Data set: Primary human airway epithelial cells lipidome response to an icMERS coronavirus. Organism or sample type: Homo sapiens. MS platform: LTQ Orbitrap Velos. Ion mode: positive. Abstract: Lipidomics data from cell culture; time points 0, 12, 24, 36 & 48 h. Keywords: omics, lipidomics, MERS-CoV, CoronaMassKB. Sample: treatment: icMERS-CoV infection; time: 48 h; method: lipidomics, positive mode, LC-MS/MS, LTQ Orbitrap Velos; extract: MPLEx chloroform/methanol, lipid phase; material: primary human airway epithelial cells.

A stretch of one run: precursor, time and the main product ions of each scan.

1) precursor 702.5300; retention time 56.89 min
Masse 311.2667, Int. 14
Masse 312.2746, Int. 19
Masse 313.2583, Int. 12
Masse 363.2774, Int. 4
Masse 364.3627, Int. 6
Masse 390.3531, Int. 71
Masse 391.3047, Int. 100
Masse 392.3139, Int. 74
Masse 561.6150, Int. 10
Masse 684.5888, Int. 37

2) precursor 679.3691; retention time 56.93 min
Masse 184.0279, Int. 13
Masse 305.3346, Int. 14
Masse 322.0057, Int. 41
Masse 323.3106, Int. 100
Masse 567.4617, Int. 22
Masse 620.5109, Int. 4
Masse 623.4186, Int. 95
Masse 660.5572, Int. 6
Masse 661.7767, Int. 33
Masse 662.4285, Int. 70

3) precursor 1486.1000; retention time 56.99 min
Masse 629.4564, Int. 11
Masse 667.5774, Int. 14
Masse 744.6609, Int. 29
Masse 760.7577, Int. 33
Masse 761.8093, Int. 25
Masse 762.9091, Int. 63
Masse 768.9025, Int. 35
Masse 786.6865, Int. 100
Masse 884.8629, Int. 12
Masse 1468.1053, Int. 21

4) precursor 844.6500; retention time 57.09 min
Masse 184.0688, Int. 11
Masse 657.7869, Int. 11
Masse 658.7841, Int. 14
Masse 659.7157, Int. 100
Masse 784.7538, Int. 3
Masse 785.6952, Int. 3
Masse 786.7621, Int. 7
Masse 826.8196, Int. 7

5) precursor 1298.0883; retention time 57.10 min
Masse 538.6939, Int. 12
Masse 539.6774, Int. 8
Masse 760.6727, Int. 100
Masse 761.6991, Int. 91
Masse 786.8218, Int. 3
Masse 1280.9808, Int. 2

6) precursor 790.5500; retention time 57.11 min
Masse 184.0722, Int. 100
Masse 185.0759, Int. 33
Masse 186.0768, Int. 31
Masse 187.0803, Int. 8
Masse 287.8138, Int. 3
Masse 441.8382, Int. 3
Masse 464.0899, Int. 3
Masse 551.4929, Int. 3
Masse 605.5453, Int. 6
Masse 786.5864, Int. 6

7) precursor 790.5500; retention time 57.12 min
Masse 184.0974, Int. 18
Masse 185.1387, Int. 11
Masse 186.1187, Int. 13
Masse 187.1938, Int. 3
Masse 605.6959, Int. 100
Masse 731.7739, Int. 2

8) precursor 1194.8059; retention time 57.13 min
Masse 563.3058, Int. 17
Masse 619.3305, Int. 22
Masse 675.4045, Int. 33
Masse 729.3655, Int. 58
Masse 731.4874, Int. 53
Masse 785.3300, Int. 90
Masse 787.5197, Int. 11
Masse 841.2744, Int. 100
Masse 897.3516, Int. 59
Masse 953.4058, Int. 15

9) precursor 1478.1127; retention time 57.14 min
Masse 716.6007, Int. 6
Masse 717.6926, Int. 8
Masse 718.6591, Int. 100
Masse 732.7036, Int. 8
Masse 744.7932, Int. 5
Masse 760.6484, Int. 70
Masse 761.6716, Int. 12
Masse 774.7787, Int. 14
Masse 943.7924, Int. 8
Masse 1419.3549, Int. 6

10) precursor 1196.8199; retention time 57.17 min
Masse 730.3488, Int. 59
Masse 731.3807, Int. 66
Masse 732.4744, Int. 64
Masse 785.6821, Int. 54
Masse 786.5216, Int. 85
Masse 787.4510, Int. 72
Masse 841.4150, Int. 45
Masse 842.4623, Int. 100
Masse 843.4744, Int. 81
Masse 898.9014, Int. 43

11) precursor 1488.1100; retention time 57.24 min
Masse 308.2100, Int. 15
Masse 628.7053, Int. 13
Masse 786.8705, Int. 33
Masse 787.8468, Int. 40
Masse 788.8365, Int. 15
Masse 884.6718, Int. 74
Masse 885.7300, Int. 100
Masse 886.9122, Int. 17
Masse 910.8192, Int. 82
Masse 911.7808, Int. 79

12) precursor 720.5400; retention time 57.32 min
Masse 95.0850, Int. 2
Masse 124.9989, Int. 3
Masse 184.0723, Int. 100
Masse 185.0758, Int. 15
Masse 186.0768, Int. 6
Masse 578.5187, Int. 3
Masse 579.5223, Int. 20

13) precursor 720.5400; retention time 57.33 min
Masse 184.0410, Int. 14
Masse 185.0582, Int. 3
Masse 577.5812, Int. 10
Masse 578.6224, Int. 16
Masse 579.6016, Int. 100
Masse 580.2574, Int. 4

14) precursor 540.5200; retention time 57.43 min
Masse 184.1005, Int. 8
Masse 283.0663, Int. 5
Masse 504.7023, Int. 6
Masse 507.1644, Int. 17
Masse 508.2433, Int. 5
Masse 520.6816, Int. 6
Masse 521.6882, Int. 7
Masse 522.6110, Int. 100
Masse 523.2985, Int. 77
Masse 524.2969, Int. 8

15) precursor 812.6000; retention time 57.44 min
Masse 184.0726, Int. 100
Masse 185.0920, Int. 33
Masse 186.1053, Int. 9
Masse 208.0789, Int. 4
Masse 605.6885, Int. 7
Masse 627.6531, Int. 5
Masse 629.8148, Int. 3
Masse 714.8160, Int. 6
Masse 753.6755, Int. 37
Masse 794.7885, Int. 4

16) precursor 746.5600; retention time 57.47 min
Masse 184.0528, Int. 94
Masse 185.0657, Int. 5
Masse 603.6134, Int. 9
Masse 604.6416, Int. 14
Masse 605.6265, Int. 100
Masse 606.2576, Int. 5
Masse 703.5857, Int. 5

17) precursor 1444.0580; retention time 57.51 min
Masse 337.3257, Int. 7
Masse 390.2574, Int. 16
Masse 577.6050, Int. 100
Masse 585.6104, Int. 5
Masse 603.6844, Int. 27
Masse 700.6851, Int. 9
Masse 718.6019, Int. 56
Masse 726.7217, Int. 58
Masse 744.7311, Int. 21
Masse 966.8586, Int. 20

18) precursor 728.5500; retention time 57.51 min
Masse 184.0723, Int. 11
Masse 292.2979, Int. 2
Masse 337.2715, Int. 61
Masse 338.2748, Int. 100
Masse 339.2781, Int. 50
Masse 340.2890, Int. 7
Masse 341.2939, Int. 6
Masse 390.2740, Int. 11
Masse 391.2777, Int. 12
Masse 392.2810, Int. 11

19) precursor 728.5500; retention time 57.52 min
Masse 337.2789, Int. 14
Masse 338.2896, Int. 22
Masse 339.2804, Int. 14
Masse 388.3026, Int. 4
Masse 389.3281, Int. 7
Masse 390.3383, Int. 71
Masse 391.3061, Int. 100
Masse 392.3007, Int. 54
Masse 709.6372, Int. 8
Masse 710.6436, Int. 29

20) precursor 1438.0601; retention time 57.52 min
Masse 577.6110, Int. 65
Masse 578.6250, Int. 100
Masse 579.6804, Int. 55
Masse 717.2964, Int. 2
Masse 718.6945, Int. 41
Masse 719.6850, Int. 62
Masse 720.6525, Int. 40
Masse 1297.2583, Int. 3

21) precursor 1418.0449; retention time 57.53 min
Masse 337.3409, Int. 4
Masse 364.3161, Int. 8
Masse 559.5673, Int. 4
Masse 577.5765, Int. 100
Masse 578.4098, Int. 4
Masse 700.5667, Int. 50
Masse 718.5712, Int. 64
Masse 744.6046, Int. 6
Masse 940.9005, Int. 9
Masse 966.9453, Int. 8

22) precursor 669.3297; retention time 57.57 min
Masse 295.3054, Int. 78
Masse 340.0756, Int. 24
Masse 632.8041, Int. 4
Masse 650.7208, Int. 27
Masse 652.2381, Int. 100

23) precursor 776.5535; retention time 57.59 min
Masse 184.0821, Int. 9
Masse 387.3605, Int. 41
Masse 390.3203, Int. 100
Masse 390.9348, Int. 6
Masse 716.6646, Int. 5
Masse 717.6687, Int. 3
Masse 718.6560, Int. 3
Masse 758.6827, Int. 19

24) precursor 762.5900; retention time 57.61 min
Masse 184.0591, Int. 100
Masse 185.0341, Int. 29
Masse 186.0272, Int. 11

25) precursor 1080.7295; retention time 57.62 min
Masse 558.6967, Int. 5
Masse 576.6723, Int. 33
Masse 577.4906, Int. 2
Masse 594.6664, Int. 16
Masse 595.8979, Int. 2
Masse 738.8829, Int. 6
Masse 900.8290, Int. 17
Masse 918.6842, Int. 21
Masse 1062.9459, Int. 100
Masse 1063.8411, Int. 2

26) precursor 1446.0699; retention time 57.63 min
Masse 577.6145, Int. 72
Masse 578.5961, Int. 100
Masse 579.7632, Int. 45
Masse 603.7037, Int. 47
Masse 604.6329, Int. 78
Masse 605.7164, Int. 42
Masse 719.6443, Int. 42
Masse 727.5929, Int. 65
Masse 728.6033, Int. 46
Masse 745.5913, Int. 82

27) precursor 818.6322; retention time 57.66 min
Masse 184.0383, Int. 19
Masse 631.7537, Int. 5
Masse 632.7079, Int. 11
Masse 633.6747, Int. 100
Masse 677.7041, Int. 7
Masse 759.7292, Int. 13
Masse 760.6661, Int. 3
Masse 784.8146, Int. 3
Masse 800.6790, Int. 31
Masse 801.8307, Int. 3

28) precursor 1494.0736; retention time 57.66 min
Masse 603.7007, Int. 22
Masse 604.6110, Int. 16
Masse 734.6564, Int. 100
Masse 735.6594, Int. 33
Masse 744.7074, Int. 14
Masse 748.7514, Int. 14
Masse 750.7227, Int. 14
Masse 760.6820, Int. 85
Masse 761.6506, Int. 48
Masse 774.7401, Int. 15

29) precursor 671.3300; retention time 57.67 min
Masse 277.3018, Int. 3
Masse 295.2961, Int. 49
Masse 296.3576, Int. 21
Masse 297.3125, Int. 21
Masse 340.1458, Int. 7
Masse 341.1656, Int. 8
Masse 342.1683, Int. 17
Masse 652.4472, Int. 7
Masse 653.7927, Int. 33
Masse 654.4285, Int. 100

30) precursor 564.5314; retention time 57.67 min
Masse 107.0485, Int. 100
Masse 108.0518, Int. 26
Masse 184.0720, Int. 60
Masse 264.2667, Int. 32
Masse 266.2822, Int. 5
Masse 284.2915, Int. 7
Masse 310.3063, Int. 3
Masse 341.7304, Int. 3
Masse 546.5193, Int. 8
Masse 564.5383, Int. 13

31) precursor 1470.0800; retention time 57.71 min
Masse 390.3113, Int. 15
Masse 585.7477, Int. 5
Masse 602.7083, Int. 2
Masse 603.6401, Int. 100
Masse 604.6865, Int. 2
Masse 726.6283, Int. 57
Masse 744.6475, Int. 71
Masse 993.0375, Int. 12

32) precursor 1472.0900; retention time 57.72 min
Masse 390.3528, Int. 15
Masse 603.6456, Int. 56
Masse 604.6450, Int. 100
Masse 605.6453, Int. 40
Masse 726.8087, Int. 18
Masse 727.6426, Int. 40
Masse 728.6896, Int. 24
Masse 744.6395, Int. 31
Masse 745.6375, Int. 47
Masse 746.7163, Int. 26

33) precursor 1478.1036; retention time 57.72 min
Masse 693.7643, Int. 26
Masse 718.5894, Int. 33
Masse 719.7319, Int. 53
Masse 720.7355, Int. 25
Masse 734.6838, Int. 32
Masse 735.7397, Int. 24
Masse 736.6626, Int. 22
Masse 760.7644, Int. 62
Masse 761.7416, Int. 100
Masse 762.6776, Int. 31

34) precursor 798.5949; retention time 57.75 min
Masse 184.0496, Int. 100
Masse 184.9079, Int. 3
Masse 615.6583, Int. 2
Masse 657.6663, Int. 18
Masse 739.6283, Int. 45

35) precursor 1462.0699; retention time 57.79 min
Masse 577.5587, Int. 66
Masse 603.6067, Int. 100
Masse 717.6981, Int. 3
Masse 718.6062, Int. 38
Masse 744.6240, Int. 70

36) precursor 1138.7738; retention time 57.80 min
Masse 538.5021, Int. 22
Masse 634.9091, Int. 28
Masse 652.7744, Int. 100
Masse 663.3638, Int. 11
Masse 774.3641, Int. 14
Masse 815.0399, Int. 14
Masse 976.2212, Int. 19
Masse 977.1335, Int. 35
Masse 1081.0615, Int. 18
Masse 1121.2384, Int. 20

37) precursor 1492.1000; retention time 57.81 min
Masse 603.6405, Int. 43
Masse 604.6261, Int. 92
Masse 605.6445, Int. 100
Masse 606.6423, Int. 53
Masse 732.6893, Int. 29
Masse 744.6085, Int. 25
Masse 745.6461, Int. 50
Masse 746.6888, Int. 75
Masse 747.6786, Int. 48
Masse 760.7399, Int. 34

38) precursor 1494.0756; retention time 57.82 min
Masse 390.3479, Int. 21
Masse 603.6149, Int. 83
Masse 732.6854, Int. 19
Masse 733.6786, Int. 22
Masse 734.6814, Int. 81
Masse 744.6324, Int. 55
Masse 750.5995, Int. 83
Masse 760.7409, Int. 100
Masse 761.7257, Int. 16
Masse 768.6495, Int. 16

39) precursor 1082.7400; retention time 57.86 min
Masse 576.6793, Int. 8
Masse 577.6381, Int. 15
Masse 578.7337, Int. 12
Masse 595.7705, Int. 5
Masse 596.6606, Int. 5
Masse 740.8619, Int. 6
Masse 900.7811, Int. 4
Masse 902.8611, Int. 5
Masse 920.8551, Int. 11
Masse 1064.9241, Int. 100

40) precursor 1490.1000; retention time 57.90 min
Masse 603.5919, Int. 69
Masse 604.6013, Int. 100
Masse 605.5957, Int. 45
Masse 744.6317, Int. 42
Masse 745.6326, Int. 70
Masse 746.6190, Int. 31

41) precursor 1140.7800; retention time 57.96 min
Masse 392.2248, Int. 13
Masse 538.4031, Int. 100
Masse 554.5386, Int. 21
Masse 566.2824, Int. 11
Masse 579.3907, Int. 10
Masse 599.8171, Int. 12
Masse 654.7522, Int. 10
Masse 760.9551, Int. 15
Masse 978.9174, Int. 29
Masse 1123.1632, Int. 12

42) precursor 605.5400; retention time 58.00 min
Masse 247.2451, Int. 21
Masse 248.2642, Int. 21
Masse 265.2901, Int. 100
Masse 266.2797, Int. 96
Masse 267.2935, Int. 28
Masse 321.2861, Int. 23
Masse 322.3229, Int. 29
Masse 323.3280, Int. 10
Masse 530.6100, Int. 23
Masse 531.5878, Int. 20

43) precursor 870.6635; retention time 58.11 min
Masse 106.8948, Int. 5
Masse 179.1772, Int. 4
Masse 184.0722, Int. 100
Masse 294.0868, Int. 91
Masse 307.2605, Int. 17
Masse 309.2769, Int. 33
Masse 466.5524, Int. 4
Masse 604.4990, Int. 6
Masse 643.4005, Int. 4
Masse 685.6089, Int. 10

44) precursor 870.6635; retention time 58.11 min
Masse 184.0701, Int. 6
Masse 294.0699, Int. 44
Masse 307.3179, Int. 16
Masse 309.2673, Int. 19
Masse 508.4503, Int. 6
Masse 684.9469, Int. 9
Masse 685.8201, Int. 100
Masse 810.6664, Int. 4
Masse 812.7345, Int. 23
Masse 852.9147, Int. 8

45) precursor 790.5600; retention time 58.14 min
Masse 184.0723, Int. 100
Masse 185.0759, Int. 35
Masse 186.0767, Int. 35
Masse 187.0800, Int. 7
Masse 605.5470, Int. 17

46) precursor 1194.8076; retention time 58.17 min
Masse 563.3551, Int. 25
Masse 619.4721, Int. 24
Masse 675.5539, Int. 43
Masse 729.3317, Int. 78
Masse 731.5305, Int. 62
Masse 785.3262, Int. 87
Masse 787.6318, Int. 17
Masse 841.3679, Int. 100
Masse 897.4343, Int. 55
Masse 953.6541, Int. 14

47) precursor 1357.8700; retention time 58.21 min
Masse 399.3578, Int. 12
Masse 667.8943, Int. 38
Masse 713.4838, Int. 11
Masse 760.7864, Int. 100
Masse 761.8337, Int. 33
Masse 788.2628, Int. 13
Masse 993.0963, Int. 20
Masse 1055.7928, Int. 13
Masse 1155.1151, Int. 33
Masse 1340.1873, Int. 14

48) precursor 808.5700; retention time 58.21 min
Masse 146.9810, Int. 72
Masse 184.0724, Int. 23
Masse 467.2515, Int. 4
Masse 603.5320, Int. 31
Masse 625.5139, Int. 100
Masse 749.5049, Int. 67
Masse 808.5791, Int. 46

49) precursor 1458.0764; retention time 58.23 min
Masse 390.2999, Int. 14
Masse 573.6399, Int. 6
Masse 603.6182, Int. 100
Masse 604.5771, Int. 94
Masse 714.4865, Int. 30
Masse 715.6571, Int. 31
Masse 744.6394, Int. 63
Masse 745.6017, Int. 66
Masse 993.2158, Int. 6
Masse 994.0120, Int. 6

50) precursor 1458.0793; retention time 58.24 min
Masse 390.3954, Int. 8
Masse 603.6135, Int. 100
Masse 604.4116, Int. 3
Masse 714.5837, Int. 31
Masse 744.5664, Int. 70
Masse 978.8813, Int. 2
Masse 992.8795, Int. 11

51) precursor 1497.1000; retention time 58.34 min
Masse 603.6531, Int. 100
Masse 604.6379, Int. 81
Masse 629.7432, Int. 52
Masse 630.6989, Int. 45
Masse 744.6047, Int. 72
Masse 745.6663, Int. 56
Masse 752.6493, Int. 63
Masse 753.6715, Int. 61
Masse 770.7250, Int. 37
Masse 771.6772, Int. 39

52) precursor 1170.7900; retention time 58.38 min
Masse 570.3866, Int. 13
Masse 786.9266, Int. 35
Masse 791.8231, Int. 15
Masse 828.9413, Int. 24
Masse 846.7719, Int. 26
Masse 1008.9910, Int. 100
Masse 1009.8932, Int. 34
Masse 1039.2985, Int. 16
Masse 1112.1216, Int. 14
Masse 1153.1039, Int. 60

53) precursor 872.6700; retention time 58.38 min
Masse 184.1519, Int. 14
Masse 605.7231, Int. 63
Masse 686.9589, Int. 10
Masse 687.7041, Int. 100
Masse 786.6884, Int. 47
Masse 787.8124, Int. 17
Masse 813.7905, Int. 9
Masse 814.8595, Int. 20
Masse 854.7555, Int. 23
Masse 855.8010, Int. 6

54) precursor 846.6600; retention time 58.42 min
Masse 184.0643, Int. 23
Masse 508.4767, Int. 3
Masse 587.7737, Int. 4
Masse 659.7485, Int. 9
Masse 660.7489, Int. 16
Masse 661.7245, Int. 100
Masse 760.7985, Int. 2
Masse 787.7965, Int. 8
Masse 788.8744, Int. 8
Masse 828.8347, Int. 12

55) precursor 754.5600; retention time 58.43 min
Masse 146.9808, Int. 17
Masse 184.0718, Int. 56
Masse 292.2977, Int. 10
Masse 363.2869, Int. 62
Masse 364.2906, Int. 100
Masse 365.2922, Int. 67
Masse 390.2711, Int. 10
Masse 391.2777, Int. 16
Masse 571.4700, Int. 21
Masse 695.4990, Int. 12

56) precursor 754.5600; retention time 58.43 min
Masse 363.3535, Int. 18
Masse 364.3605, Int. 31
Masse 365.3382, Int. 22
Masse 388.3787, Int. 5
Masse 390.3494, Int. 70
Masse 391.3421, Int. 100
Masse 392.3505, Int. 60
Masse 613.7256, Int. 6
Masse 695.5807, Int. 6
Masse 736.6893, Int. 38

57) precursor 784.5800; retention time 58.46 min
Masse 184.1306, Int. 100
Masse 600.6895, Int. 5
Masse 601.6379, Int. 3
Masse 641.7054, Int. 4
Masse 642.7019, Int. 10
Masse 643.6860, Int. 39
Masse 724.6482, Int. 32
Masse 725.6433, Int. 21
Masse 726.7670, Int. 6

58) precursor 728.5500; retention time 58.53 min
Masse 95.0849, Int. 9
Masse 184.0719, Int. 33
Masse 337.2727, Int. 10
Masse 338.2747, Int. 32
Masse 339.2865, Int. 34
Masse 340.2914, Int. 13
Masse 363.2861, Int. 52
Masse 364.2896, Int. 100
Masse 365.2918, Int. 82
Masse 587.5365, Int. 12

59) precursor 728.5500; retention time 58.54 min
Masse 363.4195, Int. 18
Masse 364.3629, Int. 96
Masse 365.3274, Int. 100
Masse 366.3092, Int. 35
Masse 390.3584, Int. 30
Masse 391.3680, Int. 19
Masse 392.3464, Int. 9
Masse 587.6747, Int. 37
Masse 709.6902, Int. 12
Masse 710.6969, Int. 34

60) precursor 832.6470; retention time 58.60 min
Masse 146.9813, Int. 6
Masse 184.0722, Int. 100
Masse 185.0758, Int. 14
Masse 186.0768, Int. 6
Masse 246.0868, Int. 26
Masse 248.1028, Int. 4
Masse 339.2827, Int. 4
Masse 396.3636, Int. 4
Masse 494.3358, Int. 15
Masse 649.5114, Int. 11

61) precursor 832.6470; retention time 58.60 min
Masse 184.1152, Int. 15
Masse 246.1573, Int. 14
Masse 355.1111, Int. 23
Masse 468.5104, Int. 20
Masse 494.4634, Int. 60
Masse 647.6958, Int. 74
Masse 649.7299, Int. 10
Masse 773.6687, Int. 100
Masse 774.6910, Int. 45
Masse 814.7190, Int. 60

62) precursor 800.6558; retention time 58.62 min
Masse 184.0988, Int. 100
Masse 185.0372, Int. 2
Masse 638.7350, Int. 64
Masse 659.7589, Int. 4
Masse 741.6417, Int. 10
Masse 782.7803, Int. 5

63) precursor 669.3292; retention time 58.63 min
Masse 283.2746, Int. 4
Masse 295.2879, Int. 73
Masse 311.3363, Int. 4
Masse 340.0228, Int. 23
Masse 552.8521, Int. 3
Masse 613.5073, Int. 3
Masse 650.8074, Int. 21
Masse 652.2390, Int. 100

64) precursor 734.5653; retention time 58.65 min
Masse 184.0207, Int. 100
Masse 184.8889, Int. 5
Masse 292.2852, Int. 4
Masse 591.7764, Int. 4
Masse 592.6598, Int. 18
Masse 593.5899, Int. 34

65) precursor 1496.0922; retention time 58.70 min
Masse 364.3765, Int. 10
Masse 603.6805, Int. 31
Masse 629.6270, Int. 100
Masse 726.6798, Int. 35
Masse 744.7469, Int. 19
Masse 752.7340, Int. 16
Masse 761.7601, Int. 7
Masse 769.6891, Int. 8
Masse 770.6732, Int. 77
Masse 993.0006, Int. 16

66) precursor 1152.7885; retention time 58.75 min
Masse 618.7273, Int. 14
Masse 647.8154, Int. 25
Masse 648.7526, Int. 13
Masse 665.8210, Int. 78
Masse 666.7913, Int. 100
Masse 827.9298, Int. 18
Masse 828.7810, Int. 16
Masse 969.8915, Int. 12
Masse 990.9989, Int. 70
Masse 1094.8734, Int. 16

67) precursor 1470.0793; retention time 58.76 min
Masse 364.3054, Int. 8
Masse 577.6500, Int. 4
Masse 603.5916, Int. 100
Masse 627.5212, Int. 5
Masse 718.5765, Int. 4
Masse 726.5978, Int. 41
Masse 744.5867, Int. 60
Masse 745.4429, Int. 4
Masse 768.6775, Int. 6
Masse 966.8422, Int. 16

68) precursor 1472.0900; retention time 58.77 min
Masse 603.6220, Int. 18
Masse 604.6641, Int. 21
Masse 629.6163, Int. 100
Masse 702.6727, Int. 18
Masse 727.6740, Int. 9
Masse 744.6205, Int. 11
Masse 745.5658, Int. 11
Masse 746.6450, Int. 9
Masse 770.0386, Int. 10
Masse 770.6616, Int. 73

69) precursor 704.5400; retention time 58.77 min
Masse 184.0721, Int. 100
Masse 185.0763, Int. 5
Masse 313.2712, Int. 12
Masse 314.2749, Int. 20
Masse 315.2780, Int. 12
Masse 339.2872, Int. 19
Masse 340.2909, Int. 31
Masse 341.2932, Int. 22
Masse 365.2607, Int. 6
Masse 391.2809, Int. 3

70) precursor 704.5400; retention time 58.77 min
Masse 184.0680, Int. 24
Masse 339.3472, Int. 17
Masse 340.3194, Int. 30
Masse 364.2990, Int. 77
Masse 365.3073, Int. 100
Masse 366.3025, Int. 57
Masse 390.3279, Int. 43
Masse 391.3260, Int. 74
Masse 392.3340, Int. 49
Masse 686.6210, Int. 54

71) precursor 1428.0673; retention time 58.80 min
Masse 363.3457, Int. 21
Masse 364.2836, Int. 35
Masse 390.3571, Int. 11
Masse 702.6135, Int. 46
Masse 726.1235, Int. 9
Masse 726.7367, Int. 100
Masse 752.6959, Int. 22
Masse 924.9863, Int. 17
Masse 949.0057, Int. 10
Masse 974.9617, Int. 11

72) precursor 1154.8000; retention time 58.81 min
Masse 553.3065, Int. 20
Masse 649.7078, Int. 23
Masse 667.7555, Int. 49
Masse 668.7904, Int. 36
Masse 787.7458, Int. 29
Masse 812.7922, Int. 59
Masse 813.9045, Int. 87
Masse 829.9583, Int. 22
Masse 993.0117, Int. 44
Masse 1137.1447, Int. 100

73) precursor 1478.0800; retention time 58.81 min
Masse 390.4394, Int. 32
Masse 718.6896, Int. 83
Masse 726.7546, Int. 64
Masse 732.7975, Int. 23
Masse 734.7438, Int. 17
Masse 744.7830, Int. 16
Masse 752.7205, Int. 100
Masse 760.7150, Int. 90
Masse 774.8828, Int. 18
Masse 974.9221, Int. 40

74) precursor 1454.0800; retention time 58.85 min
Masse 364.3493, Int. 12
Masse 390.2365, Int. 29
Masse 561.6443, Int. 8
Masse 611.6075, Int. 8
Masse 702.6093, Int. 40
Masse 726.6232, Int. 8
Masse 727.6672, Int. 10
Masse 752.6056, Int. 100
Masse 950.9653, Int. 13
Masse 974.9872, Int. 8

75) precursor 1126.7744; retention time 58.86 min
Masse 498.4689, Int. 100
Masse 522.4586, Int. 15
Masse 524.3180, Int. 16
Masse 640.7626, Int. 23
Masse 785.8074, Int. 20
Masse 813.8406, Int. 16
Masse 964.8844, Int. 22
Masse 1094.8763, Int. 16
Masse 1098.1411, Int. 15
Masse 1108.9202, Int. 22

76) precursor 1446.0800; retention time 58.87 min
Masse 364.2935, Int. 6
Masse 561.6450, Int. 3
Masse 603.6093, Int. 100
Masse 629.6382, Int. 17
Masse 702.6129, Int. 28
Masse 744.0040, Int. 6
Masse 744.6229, Int. 64
Masse 770.7097, Int. 10
Masse 966.9586, Int. 10
Masse 992.9858, Int. 5

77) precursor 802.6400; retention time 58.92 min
Masse 184.0403, Int. 100
Masse 185.0047, Int. 29
Masse 185.9805, Int. 11
Masse 617.7144, Int. 10
Masse 640.6734, Int. 2
Masse 661.6129, Int. 4
Masse 743.8030, Int. 4
Masse 744.7115, Int. 7
Masse 784.7770, Int. 11

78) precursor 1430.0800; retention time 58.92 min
Masse 364.2853, Int. 47
Masse 390.3577, Int. 42
Masse 702.6234, Int. 77
Masse 703.6320, Int. 58
Masse 704.7042, Int. 33
Masse 726.6304, Int. 55
Masse 727.6445, Int. 90
Masse 728.6328, Int. 100
Masse 925.9545, Int. 18
Masse 950.9830, Int. 32

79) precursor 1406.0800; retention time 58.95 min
Masse 339.3346, Int. 18
Masse 364.3262, Int. 29
Masse 365.3173, Int. 22
Masse 390.3307, Int. 12
Masse 562.8043, Int. 18
Masse 702.5740, Int. 70
Masse 703.6031, Int. 100
Masse 704.6009, Int. 57
Masse 926.0350, Int. 20
Masse 927.0017, Int. 18

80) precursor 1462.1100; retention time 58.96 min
Masse 617.6571, Int. 12
Masse 618.6951, Int. 25
Masse 703.6185, Int. 11
Masse 718.6122, Int. 70
Masse 744.7002, Int. 100
Masse 758.7899, Int. 23
Masse 759.7285, Int. 15
Masse 760.6690, Int. 31
Masse 901.8743, Int. 8
Masse 927.7013, Int. 9

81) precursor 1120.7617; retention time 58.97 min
Masse 517.7548, Int. 55
Masse 522.4977, Int. 43
Masse 533.5952, Int. 24
Masse 562.5128, Int. 38
Masse 616.4078, Int. 35
Masse 632.7328, Int. 27
Masse 633.7817, Int. 25
Masse 634.7637, Int. 100
Masse 958.8339, Int. 46
Masse 1103.0211, Int. 94

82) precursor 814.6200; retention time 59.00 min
Masse 184.0524, Int. 100
Masse 185.0580, Int. 28
Masse 186.0695, Int. 8
Masse 629.6916, Int. 10

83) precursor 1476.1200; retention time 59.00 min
Masse 591.6565, Int. 19
Masse 603.6937, Int. 29
Masse 630.7596, Int. 17
Masse 631.8861, Int. 10
Masse 718.8790, Int. 20
Masse 724.6863, Int. 10
Masse 732.7400, Int. 40
Masse 744.7567, Int. 64
Masse 772.8835, Int. 21
Masse 774.7495, Int. 100

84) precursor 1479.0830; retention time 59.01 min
Masse 390.3085, Int. 36
Masse 718.7078, Int. 25
Masse 719.6814, Int. 26
Masse 720.6351, Int. 72
Masse 728.7306, Int. 63
Masse 734.7637, Int. 23
Masse 752.6703, Int. 100
Masse 760.7573, Int. 63
Masse 761.7212, Int. 24
Masse 977.0065, Int. 24

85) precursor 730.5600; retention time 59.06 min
Masse 184.0359, Int. 5
Masse 339.3016, Int. 15
Masse 340.3188, Int. 25
Masse 341.3210, Int. 11
Masse 390.3218, Int. 68
Masse 391.3137, Int. 100
Masse 392.3189, Int. 54
Masse 589.6664, Int. 2
Masse 711.6606, Int. 13
Masse 712.6575, Int. 27

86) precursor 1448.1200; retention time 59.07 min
Masse 603.5919, Int. 61
Masse 604.6921, Int. 100
Masse 605.6428, Int. 34
Masse 702.7274, Int. 21
Masse 703.5813, Int. 27
Masse 704.6343, Int. 14
Masse 744.6306, Int. 35
Masse 745.7780, Int. 47
Masse 746.6854, Int. 59
Masse 967.0417, Int. 7

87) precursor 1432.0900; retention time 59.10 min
Masse 390.4036, Int. 48
Masse 391.4152, Int. 21
Masse 702.5931, Int. 34
Masse 703.7172, Int. 49
Masse 704.6768, Int. 29
Masse 728.6813, Int. 56
Masse 729.6820, Int. 100
Masse 730.6571, Int. 55
Masse 952.0004, Int. 30
Masse 953.0007, Int. 37

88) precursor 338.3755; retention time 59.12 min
Masse 81.0416, Int. 13
Masse 83.1134, Int. 14
Masse 95.1055, Int. 22
Masse 109.1107, Int. 15
Masse 123.1278, Int. 9
Masse 135.0560, Int. 28
Masse 149.1516, Int. 19
Masse 191.2242, Int. 9
Masse 247.2392, Int. 62
Masse 265.2490, Int. 100

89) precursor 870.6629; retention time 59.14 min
Masse 184.1045, Int. 2
Masse 685.7440, Int. 100
Masse 686.5082, Int. 4
Masse 811.6650, Int. 2
Masse 812.7936, Int. 32
Masse 852.7740, Int. 11
Masse 853.7732, Int. 4
Masse 870.6713, Int. 4

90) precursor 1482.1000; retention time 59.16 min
Masse 390.3315, Int. 61
Masse 391.3687, Int. 37
Masse 721.7518, Int. 29
Masse 728.7207, Int. 30
Masse 729.6358, Int. 50
Masse 730.6784, Int. 40
Masse 752.6404, Int. 59
Masse 753.6447, Int. 100
Masse 754.7495, Int. 58
Masse 761.7340, Int. 29

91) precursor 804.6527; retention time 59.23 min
Masse 124.9987, Int. 3
Masse 184.0721, Int. 100
Masse 185.0758, Int. 21
Masse 186.0766, Int. 15
Masse 187.0797, Int. 3

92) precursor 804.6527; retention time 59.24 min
Masse 184.0560, Int. 100
Masse 185.0588, Int. 29
Masse 186.0285, Int. 22
Masse 605.6669, Int. 15
Masse 619.7230, Int. 99
Masse 642.5358, Int. 25
Masse 745.6768, Int. 19
Masse 746.7271, Int. 14
Masse 786.7294, Int. 53
Masse 787.6884, Int. 8

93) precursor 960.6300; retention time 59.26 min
Masse 258.1259, Int. 9
Masse 259.1294, Int. 7
Masse 356.1025, Int. 100
Masse 357.1055, Int. 81
Masse 358.1080, Int. 23

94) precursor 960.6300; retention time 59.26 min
Masse 258.1390, Int. 14
Masse 259.1428, Int. 10
Masse 356.1558, Int. 100
Masse 357.1254, Int. 69
Masse 358.1281, Int. 15

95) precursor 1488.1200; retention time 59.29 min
Masse 390.4084, Int. 5
Masse 617.7560, Int. 11
Masse 618.7316, Int. 15
Masse 728.6262, Int. 7
Masse 744.7397, Int. 100
Masse 758.7668, Int. 21
Masse 759.8235, Int. 10
Masse 760.7194, Int. 15
Masse 786.7714, Int. 8
Masse 927.8583, Int. 7

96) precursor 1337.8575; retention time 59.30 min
Masse 606.4444, Int. 9
Masse 758.6443, Int. 11
Masse 770.7251, Int. 100
Masse 771.8037, Int. 28
Masse 774.9315, Int. 8
Masse 786.7972, Int. 13
Masse 800.7788, Int. 30
Masse 873.2950, Int. 15
Masse 953.7645, Int. 14
Masse 1134.9794, Int. 27

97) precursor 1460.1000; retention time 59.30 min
Masse 591.5576, Int. 36
Masse 617.6338, Int. 100
Masse 702.6823, Int. 33
Masse 728.6615, Int. 27
Masse 729.6691, Int. 19
Masse 730.7031, Int. 18
Masse 731.7328, Int. 15
Masse 732.6671, Int. 21
Masse 758.6067, Int. 83
Masse 980.9969, Int. 31

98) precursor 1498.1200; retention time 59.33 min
Masse 390.3243, Int. 12
Masse 587.7019, Int. 4
Masse 629.6639, Int. 100
Masse 630.5321, Int. 4
Masse 655.6884, Int. 47
Masse 702.7443, Int. 7
Masse 728.6968, Int. 31
Masse 770.6825, Int. 78
Masse 796.7129, Int. 31
Masse 1018.9465, Int. 20

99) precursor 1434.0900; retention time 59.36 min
Masse 564.7217, Int. 44
Masse 591.6055, Int. 64
Masse 703.9664, Int. 56
Masse 704.7443, Int. 81
Masse 705.8184, Int. 86
Masse 728.7872, Int. 50
Masse 729.7587, Int. 72
Masse 730.8146, Int. 70
Masse 731.7627, Int. 47
Masse 732.8972, Int. 100

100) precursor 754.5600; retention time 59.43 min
Masse 363.3675, Int. 14
Masse 364.3556, Int. 23
Masse 365.3447, Int. 18
Masse 390.3757, Int. 67
Masse 391.3510, Int. 100
Masse 392.3406, Int. 52
Masse 574.6476, Int. 8
Masse 592.6736, Int. 3
Masse 613.6557, Int. 48
Masse 736.6882, Int. 36

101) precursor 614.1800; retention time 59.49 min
Masse 149.0439, Int. 67
Masse 151.0408, Int. 33
Masse 221.0830, Int. 35
Masse 223.0795, Int. 42
Masse 285.0078, Int. 52
Masse 286.0081, Int. 35
Masse 287.0048, Int. 100
Masse 301.0571, Int. 54
Masse 357.0654, Int. 56
Masse 359.0631, Int. 35

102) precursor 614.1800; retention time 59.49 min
Masse 223.0829, Int. 5
Masse 283.1100, Int. 8
Masse 355.0823, Int. 18
Masse 356.1256, Int. 26
Masse 357.1075, Int. 100
Masse 358.0841, Int. 46
Masse 359.0882, Int. 69
Masse 373.2163, Int. 6
Masse 581.3022, Int. 15
Masse 597.0566, Int. 7

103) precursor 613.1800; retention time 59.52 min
Masse 149.0439, Int. 30
Masse 221.0829, Int. 30
Masse 283.2615, Int. 22
Masse 284.2647, Int. 36
Masse 285.0077, Int. 23
Masse 287.0047, Int. 26
Masse 355.0675, Int. 43
Masse 356.0681, Int. 88
Masse 357.0653, Int. 94
Masse 358.0656, Int. 100

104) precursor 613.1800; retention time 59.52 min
Masse 283.2127, Int. 10
Masse 284.3430, Int. 14
Masse 285.3136, Int. 6
Masse 355.1533, Int. 42
Masse 356.1626, Int. 84
Masse 357.1342, Int. 98
Masse 358.1182, Int. 100
Masse 374.1775, Int. 6
Masse 580.1931, Int. 14
Masse 596.2155, Int. 11

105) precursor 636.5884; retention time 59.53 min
Masse 281.3163, Int. 3
Masse 283.2887, Int. 97
Masse 284.0453, Int. 3
Masse 309.2884, Int. 100
Masse 309.9168, Int. 5
Masse 311.3277, Int. 6
Masse 328.3509, Int. 4
Masse 354.3774, Int. 5
Masse 618.6750, Int. 7

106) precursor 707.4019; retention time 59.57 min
Masse 184.0188, Int. 61
Masse 321.9926, Int. 33
Masse 333.3530, Int. 33
Masse 351.3383, Int. 100
Masse 565.6075, Int. 47
Masse 566.6227, Int. 14
Masse 587.6310, Int. 14
Masse 609.6198, Int. 26
Masse 689.7113, Int. 19
Masse 690.5317, Int. 58

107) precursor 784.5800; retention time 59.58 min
Masse 184.0181, Int. 81
Masse 601.6025, Int. 2
Masse 629.6138, Int. 3
Masse 643.6261, Int. 100
Masse 724.5999, Int. 13
Masse 725.5813, Int. 31

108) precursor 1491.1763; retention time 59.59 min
Masse 720.8049, Int. 5
Masse 744.7583, Int. 7
Masse 745.7491, Int. 12
Masse 746.7117, Int. 100
Masse 747.7561, Int. 20
Masse 748.6835, Int. 6
Masse 760.6901, Int. 19
Masse 772.7534, Int. 4
Masse 929.8669, Int. 9
Masse 1433.4045, Int. 4

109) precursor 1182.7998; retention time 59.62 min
Masse 562.4642, Int. 32
Masse 580.0631, Int. 57
Masse 696.8303, Int. 80
Masse 770.9974, Int. 31
Masse 796.6851, Int. 22
Masse 812.8738, Int. 20
Masse 858.8617, Int. 26
Masse 1021.0641, Int. 36
Masse 1101.3268, Int. 24
Masse 1165.0111, Int. 100

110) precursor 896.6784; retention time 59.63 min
Masse 294.1611, Int. 43
Masse 310.2433, Int. 11
Masse 336.1606, Int. 11
Masse 601.7617, Int. 6
Masse 711.8534, Int. 100
Masse 836.8866, Int. 11
Masse 837.8494, Int. 13
Masse 838.8019, Int. 65
Masse 878.8491, Int. 39
Masse 879.8448, Int. 7

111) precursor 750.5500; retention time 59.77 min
Masse 120.9653, Int. 27
Masse 164.0072, Int. 71
Masse 184.0721, Int. 82
Masse 185.0758, Int. 32
Masse 186.0766, Int. 32
Masse 361.2712, Int. 11
Masse 441.2343, Int. 11
Masse 587.5356, Int. 23
Masse 609.5172, Int. 23
Masse 707.4941, Int. 100

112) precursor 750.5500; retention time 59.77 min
Masse 184.0344, Int. 13
Masse 185.0453, Int. 5
Masse 186.0560, Int. 4
Masse 390.3130, Int. 10
Masse 412.2825, Int. 10
Masse 459.3925, Int. 4
Masse 609.7372, Int. 8
Masse 627.6832, Int. 5
Masse 707.6057, Int. 100
Masse 732.5618, Int. 5

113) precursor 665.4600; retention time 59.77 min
Masse 552.4478, Int. 6
Masse 553.4419, Int. 13
Masse 607.7298, Int. 3
Masse 608.6461, Int. 30
Masse 609.4981, Int. 100
Masse 610.1487, Int. 6

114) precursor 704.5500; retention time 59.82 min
Masse 97.1006, Int. 3
Masse 184.0722, Int. 100
Masse 185.0762, Int. 8
Masse 314.2751, Int. 6
Masse 339.2870, Int. 17
Masse 340.2906, Int. 27
Masse 341.2928, Int. 20
Masse 365.2637, Int. 3
Masse 439.2039, Int. 3
Masse 566.5807, Int. 4

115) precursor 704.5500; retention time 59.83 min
Masse 184.0286, Int. 10
Masse 340.3121, Int. 15
Masse 341.3186, Int. 12
Masse 364.3016, Int. 44
Masse 365.3024, Int. 61
Masse 366.2753, Int. 35
Masse 391.3306, Int. 11
Masse 392.3223, Int. 11
Masse 563.5970, Int. 100
Masse 686.6094, Int. 24

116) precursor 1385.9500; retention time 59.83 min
Masse 602.4762, Int. 12
Masse 608.5474, Int. 31
Masse 788.8646, Int. 51
Masse 790.7482, Int. 53
Masse 800.7052, Int. 100
Masse 801.6615, Int. 53
Masse 1183.0195, Int. 14
Masse 1268.4968, Int. 35

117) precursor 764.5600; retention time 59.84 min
Masse 102.1273, Int. 9
Masse 184.0723, Int. 100
Masse 185.0758, Int. 22
Masse 186.0766, Int. 10
Masse 264.2670, Int. 11

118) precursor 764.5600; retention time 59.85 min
Masse 184.0423, Int. 100
Masse 185.0728, Int. 32
Masse 186.0848, Int. 16
Masse 264.2624, Int. 25
Masse 390.3215, Int. 2
Masse 584.6659, Int. 46
Masse 586.7151, Int. 11
Masse 602.7297, Int. 11
Masse 640.7219, Int. 3
Masse 663.6018, Int. 12
